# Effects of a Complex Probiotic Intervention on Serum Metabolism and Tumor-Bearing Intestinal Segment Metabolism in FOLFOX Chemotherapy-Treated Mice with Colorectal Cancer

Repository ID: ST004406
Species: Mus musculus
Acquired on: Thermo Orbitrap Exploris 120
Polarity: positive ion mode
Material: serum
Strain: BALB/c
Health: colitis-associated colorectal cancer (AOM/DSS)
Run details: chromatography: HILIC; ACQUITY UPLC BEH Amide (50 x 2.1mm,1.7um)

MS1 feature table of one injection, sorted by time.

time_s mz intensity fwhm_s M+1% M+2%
26 233.092 1.3e6 7 - -
26 207.076 1.3e6 8 - -
26 382.295 1.1e6 2 - -
26 375.193 1.1e6 2 - -
26 205.097 7.7e5 4 - -
26 326.150 7.2e5 3 - -
26 237.149 7.0e5 4 - -
26 850.542 3.0e5 3 - -
27 281.175 2.4e6 3 - -
27 290.269 2.1e6 2 - -
27 233.079 1.9e6 3 - -
27 738.532 1.7e6 4 - -
27 990.703 9.3e5 2 64 -
27 263.164 8.6e5 3 - -
27 145.076 5.6e5 9 - -
27 1003.687 2.6e5 5 - -
27 759.483 2.4e5 6 - -
27 396.275 2.4e5 5 - -
27 748.582 2.3e5 5 - -
27 805.627 2.1e6 9 - -
27 731.609 2.0e6 9 - -
27 89.060 1.9e6 4 - -
27 744.554 1.5e6 3 - -
27 212.149 1.2e6 3 - -
27 133.086 1.1e6 3 - -
27 168.123 8.4e5 3 - -
27 170.072 8.2e5 11 - -
27 124.052 7.5e5 3 - -
27 193.122 6.6e5 5 - -
27 803.603 6.2e5 5 - -
27 126.074 5.8e5 3 - -
27 690.563 3.3e5 5 - -
27 717.593 3.3e5 3 - -
28 450.379 2.2e6 3 - -
28 799.670 1.9e6 8 - -
28 262.238 1.5e6 3 - -
28 173.078 1.3e6 5 - -
28 431.315 1.1e6 3 - -
28 331.156 9.2e5 4 - -
28 256.175 8.5e5 3 - -
28 261.131 6.8e5 3 - -
28 275.125 6.4e5 3 - -
28 118.086 4.5e5 11 - -
28 725.561 4.4e5 5 - -
28 386.200 4.3e5 3 - -
28 90.521 3.1e5 7 - -
28 727.576 2.0e5 3 - -
29 409.332 2.1e6 3 - -
29 280.264 1.7e6 3 - -
29 398.290 1.5e6 3 26 -
29 337.235 1.2e6 3 - -
29 454.390 1.0e6 3 - -
29 279.232 9.7e5 4 - -
29 730.577 9.5e5 7 - -
29 321.131 9.5e5 3 - -
29 299.149 8.7e5 3 - -
29 729.594 8.5e5 8 - -
29 337.105 6.2e5 3 - -
29 375.215 5.1e5 3 - -
29 165.076 4.8e5 3 - -
29 178.090 4.3e5 3 - -
29 268.264 4.1e5 3 - -
29 801.677 4.1e5 5 - -
29 297.243 3.9e5 4 - -
29 265.180 3.4e5 3 - -
29 785.654 2.0e6 8 - -
29 298.274 1.4e6 3 - -
29 283.175 1.0e6 4 - -
29 245.059 9.4e5 4 - -
29 732.613 8.4e5 8 31 -
29 835.665 6.0e5 5 - -
29 78.175 5.9e5 8 - -
29 370.259 5.6e5 4 - -
29 235.108 5.0e5 3 - -
29 820.584 3.9e5 5 - -
29 391.188 3.5e5 3 - -
29 90.186 3.0e5 7 - -
30 344.228 2.3e6 4 16 -
30 90.067 1.5e6 5 - -
30 327.201 8.3e5 5 - -
30 689.559 8.1e5 7 - -
30 90.410 6.2e5 8 - -
30 185.128 5.9e5 3 - -
30 864.588 4.6e5 3 - -
30 714.551 3.1e5 3 - -
30 788.663 2.4e5 4 - -
30 199.180 2.4e5 12 - -
30 721.593 2.1e5 4 - -
30 78.287 2.0e5 5 - -
31 86.953 1.5e6 6 - -
31 701.560 1.4e6 8 - -
31 792.553 1.2e6 3 - -
31 188.967 1.0e6 3 - -
31 130.086 8.7e5 5 - -
31 181.028 4.4e5 7 - -
31 231.014 3.9e5 3 - -
31 249.025 3.3e5 3 - -
31 135.044 3.2e5 7 - -
31 130.159 3.2e5 7 - -
31 577.483 3.2e5 3 - -
31 787.529 2.8e5 6 - -
31 307.108 2.0e5 3 - -
31 900.684 2.2e6 3 66 -
31 111.055 1.2e6 9 - -
31 344.189 9.9e5 3 - -
31 108.056 7.6e5 9 - -
31 251.128 7.4e5 3 - -
31 116.071 6.4e5 3 - -
31 684.203 3.8e5 12 - -
31 158.012 3.4e5 6 - -
31 148.060 2.7e5 13 - -
31 786.479 2.3e5 6 - -
31 758.454 2.3e5 4 - -
31 760.492 2.1e5 6 - -
32 894.694 2.7e6 3 - -
32 804.630 2.5e6 4 - -
32 86.060 2.2e6 3 - -
32 878.571 2.1e6 3 44 -
32 90.177 1.9e6 5 - -
32 870.636 1.2e6 3 - -
32 103.131 2.7e5 12 - -
33 90.957 2.3e6 3 - -
33 476.306 1.9e6 5 - -
33 153.066 1.6e6 3 - -
33 85.076 1.3e6 2 - -
33 842.605 1.2e6 2 - -
33 840.589 1.1e6 3 51 -
33 88.290 2.6e6 3 - -
33 870.692 2.6e6 3 47 -
33 802.573 1.6e6 3 - -
33 88.066 1.2e6 3 - -
34 842.663 2.6e6 3 45 -
34 823.599 2.5e6 3 - -
34 87.175 2.2e6 3 - -
34 88.510 2.2e6 3 - -
34 764.559 2.0e6 3 59 -
34 828.687 1.7e6 3 - -
34 744.628 1.2e6 3 - -
35 90.403 2.4e6 3 - -
35 774.638 2.4e6 5 - -
35 302.305 2.2e6 4 - -
35 801.656 1.9e6 5 64 -
35 85.399 1.6e6 3 - -
35 738.544 1.4e6 3 - -
35 90.515 1.1e6 3 - -
35 87.625 2.8e6 5 - -
35 87.736 2.1e6 4 - -
35 88.958 1.8e6 5 - -
35 740.558 1.5e6 3 - -
36 196.652 1.1e6 5 - -
36 86.840 6.9e5 4 - -
37 84.733 2.1e6 4 - -
37 760.699 1.8e6 5 - -
37 85.955 1.5e6 3 - -
37 193.098 1.2e6 3 - -
37 828.613 1.1e6 4 - -
37 88.503 1.0e6 4 - -
37 757.592 9.4e5 5 - -
37 784.078 2.3e6 5 - -
37 86.728 2.2e6 4 - -
37 726.538 2.1e6 7 54 -
37 189.645 2.0e6 4 33 -
37 189.767 1.7e6 3 - -
37 84.062 1.5e6 4 - -
37 766.535 1.3e6 5 - -
37 1149.849 1.2e6 4 - -
37 716.556 9.7e5 4 - -
37 82.729 9.3e5 4 - -
38 771.064 2.2e6 3 - -
38 700.526 2.0e6 5 62 -
38 740.519 1.4e6 5 - -
38 743.544 1.2e6 3 - -
38 733.594 1.2e6 5 - -
38 777.607 7.7e5 8 - -
39 778.048 1.4e6 3 - -
39 81.842 6.4e5 4 - -
39 702.539 2.5e6 5 - -
39 398.761 1.8e6 3 47 -
39 428.777 1.2e6 3 26 -
40 732.590 2.1e6 7 - -
40 266.186 1.4e6 4 - -
40 742.537 1.2e6 5 - -
40 1162.856 5.5e5 3 - -
40 529.529 5.3e5 3 - -
40 168.065 4.9e5 9 - -
40 839.635 4.5e5 3 - -
40 791.561 4.2e5 3 - -
40 150.055 3.1e5 17 - -
40 78.175 2.6e5 5 - -
40 109.532 2.4e5 4 - -
41 836.547 1.8e6 4 49 -
41 150.058 1.4e6 4 - -
41 826.600 1.2e6 5 52 -
41 366.336 6.7e5 3 - -
41 795.570 5.7e5 7 - -
41 100.029 5.3e5 4 - -
41 823.601 5.3e5 5 - -
41 309.109 5.0e5 5 - -
41 817.651 4.6e5 5 - -
41 821.532 4.5e5 6 - -
41 799.672 4.5e5 11 - -
41 689.561 3.7e5 5 - -
41 258.206 3.6e5 4 - -
41 870.653 3.2e5 5 - -
41 97.076 3.1e5 38 - -
41 775.640 1.7e5 7 - -
41 90.410 1.7e5 9 - -
41 91.618 1.5e5 4 - -
41 86.060 2.4e6 29 - -
41 274.274 9.6e5 7 - -
41 826.561 5.0e5 18 49 -
41 865.577 3.3e5 3 - -
41 830.566 2.7e5 7 - -
41 72.081 2.7e5 32 - -
41 824.655 2.3e5 5 - -
41 564.360 2.2e5 6 - -
41 777.621 2.2e5 5 - -
41 159.008 2.1e5 3 - -
42 99.055 6.7e5 13 - -
42 866.625 5.7e5 5 58 -
42 242.284 3.2e5 4 - -
42 731.608 2.6e5 7 - -
42 88.051 1.7e5 25 - -
42 783.070 1.6e5 4 - -
42 279.093 1.6e5 42 - -
42 129.102 1.3e5 30 - -
43 279.083 9.2e5 5 - -
43 252.126 5.3e5 6 - -
43 113.071 4.0e5 5 - -
43 318.300 2.2e5 7 - -
43 101.071 2.1e5 36 - -
43 161.044 1.9e5 17 - -
43 802.593 1.8e6 9 58 -
43 286.101 1.3e6 9 16 -
43 158.060 7.3e5 29 - -
43 122.081 7.0e5 33 - -
43 99.092 6.5e5 15 - -
43 842.625 6.3e5 6 63 -
43 272.186 6.0e5 11 - -
43 172.087 5.2e5 26 - -
43 818.592 4.0e5 7 - -
43 848.558 3.9e5 9 - -
43 793.554 3.6e5 6 - -
43 81.045 3.4e5 10 - -
43 252.159 3.4e5 9 - -
43 300.290 2.9e5 4 - -
43 205.118 2.8e5 3 - -
43 191.023 2.8e5 4 - -
43 627.534 2.8e5 35 - -
43 281.172 2.8e5 7 - -
43 188.082 2.5e5 34 - -
43 429.373 2.3e5 9 - -
43 482.294 2.3e5 9 - -
43 135.044 2.3e5 28 - -
43 121.032 2.2e5 9 - -
43 167.074 2.2e5 5 - -
43 223.169 1.9e5 10 - -
43 111.092 1.8e5 40 - -
43 162.055 1.7e5 11 - -
43 124.087 1.6e5 21 - -
43 672.525 1.5e5 30 - -
43 391.284 1.4e5 8 - -
44 218.092 2.6e6 26 - -
44 171.092 1.6e6 19 13 -
44 175.087 1.2e6 22 - -
44 178.071 8.3e5 31 - -
44 246.133 7.1e5 7 - -
44 90.091 5.3e5 46 - -
44 198.185 5.2e5 4 - -
44 180.175 5.1e5 4 - -
44 207.076 4.4e5 15 - -
44 85.076 3.8e5 29 - -
44 242.113 2.8e5 4 - -
44 199.180 2.2e5 37 - -
44 472.218 1.9e5 8 - -
44 714.468 1.9e5 6 - -
44 234.149 1.9e5 5 - -
44 199.108 1.9e5 7 - -
44 245.074 1.8e5 9 - -
44 882.508 1.8e5 11 - -
44 475.283 1.8e5 9 - -
44 187.032 1.8e5 8 - -
44 797.626 1.7e5 5 - -
44 282.146 1.7e5 3 - -
44 100.112 1.4e5 29 - -
45 226.180 2.4e6 4 13 -
45 230.248 2.2e6 5 17 -
45 244.191 2.1e6 4 17 -
45 108.056 1.0e6 29 - -
45 266.173 6.7e5 4 - -
45 902.576 6.4e5 25 49 -
45 130.086 5.7e5 12 - -
45 167.082 4.1e5 30 - -
45 140.082 4.0e5 5 - -
45 149.071 3.4e5 20 - -
45 493.292 2.7e5 15 - -
45 306.124 2.6e5 30 - -
45 517.331 2.4e5 11 - -
45 147.055 2.3e5 29 - -
45 712.454 2.1e5 7 - -
45 174.051 2.0e5 4 - -
45 337.143 1.8e5 20 - -
45 289.248 1.7e5 3 - -
45 313.183 1.4e5 5 - -
45 137.107 1.2e5 29 - -
45 309.123 1.2e5 27 - -
45 566.514 1.2e5 17 - -
45 167.093 1.2e6 5 - -
45 500.304 7.5e5 10 33 -
45 171.149 6.9e5 57 - -
45 770.483 6.4e5 15 - -
45 154.053 5.7e5 3 - -
45 174.074 4.2e5 20 - -
45 767.541 3.3e5 13 - -
45 511.303 3.1e5 16 - -
45 307.108 2.8e5 30 - -
45 865.529 2.6e5 13 - -
45 217.056 2.2e5 4 - -
45 291.113 2.0e5 15 - -
45 208.133 1.8e5 7 - -
45 251.103 1.8e5 3 - -
45 325.104 1.7e5 4 - -
45 185.071 1.6e5 20 - -
45 337.274 1.5e5 8 - -
45 181.108 1.3e5 5 - -
45 142.123 1.2e5 5 - -
45 142.050 1.1e5 22 - -
45 577.482 9.5e4 6 - -
46 111.055 2.0e6 39 7 -
46 86.096 1.2e6 8 - -
46 125.071 6.6e5 39 - -
46 191.081 6.4e5 31 - -
46 170.071 4.6e5 31 - -
46 177.066 3.8e5 31 - -
46 881.504 3.4e5 12 - -
46 122.071 2.6e5 35 - -
46 174.079 2.6e5 19 - -
46 157.076 2.1e5 23 - -
46 186.066 2.0e5 31 - -
46 464.283 2.0e5 11 - -
46 143.034 2.0e5 11 - -
46 110.071 1.8e5 37 - -
46 533.287 1.7e5 15 - -
46 228.123 1.7e5 5 - -
46 920.587 1.6e5 22 - -
46 785.503 1.5e5 13 - -
46 893.561 1.4e5 10 - -
46 144.102 1.3e5 25 - -
46 344.316 1.3e5 3 - -
46 179.118 1.0e5 25 - -
47 88.076 1.5e6 31 - -
47 146.060 4.4e5 29 - -
47 181.097 4.3e5 5 - -
47 245.095 4.1e5 5 - -
47 189.066 2.9e5 30 - -
47 491.277 2.2e5 17 - -
47 275.048 2.0e5 9 - -
47 97.040 2.0e5 29 - -
47 72.044 2.0e5 7 - -
47 883.517 1.8e5 10 - -
47 137.071 1.7e5 20 - -
47 242.175 1.5e6 7 15 -
47 221.092 4.7e5 7 - -
47 148.060 3.4e5 29 - -
47 130.065 3.3e5 31 - -
47 84.044 3.0e5 30 - -
47 219.076 2.3e5 29 - -
47 270.113 1.7e5 27 - -
47 345.135 1.6e5 25 - -
47 146.081 1.4e5 18 - -
47 522.286 1.4e5 11 - -
47 171.055 1.3e5 27 - -
47 628.538 1.0e5 21 - -
47 571.461 9.7e4 29 - -
48 776.581 2.0e6 10 48 -
48 782.606 5.8e5 9 - -
48 100.039 3.5e5 5 - -
48 771.487 3.3e5 15 68 -
48 204.065 2.9e5 3 - -
48 289.031 2.9e5 5 - -
48 219.095 2.8e5 24 - -
48 139.050 2.6e5 3 - -
48 195.069 1.8e5 3 - -
48 176.090 1.5e5 13 - -
48 176.071 1.5e5 5 - -
48 452.395 1.3e5 26 - -
48 355.188 1.3e5 3 - -
48 322.119 1.1e5 23 - -
49 192.048 1.7e6 5 12 -
49 209.074 9.8e5 5 11 -
49 774.564 9.3e5 13 49 -
49 173.067 7.6e5 5 - -
49 140.118 4.5e5 33 - -
49 447.311 3.8e5 4 - -
49 339.214 2.9e5 5 - -
49 232.118 2.8e5 5 - -
49 130.061 2.8e5 5 - -
49 308.139 2.4e5 5 - -
49 784.500 2.2e5 14 - -
49 326.987 1.8e5 5 - -
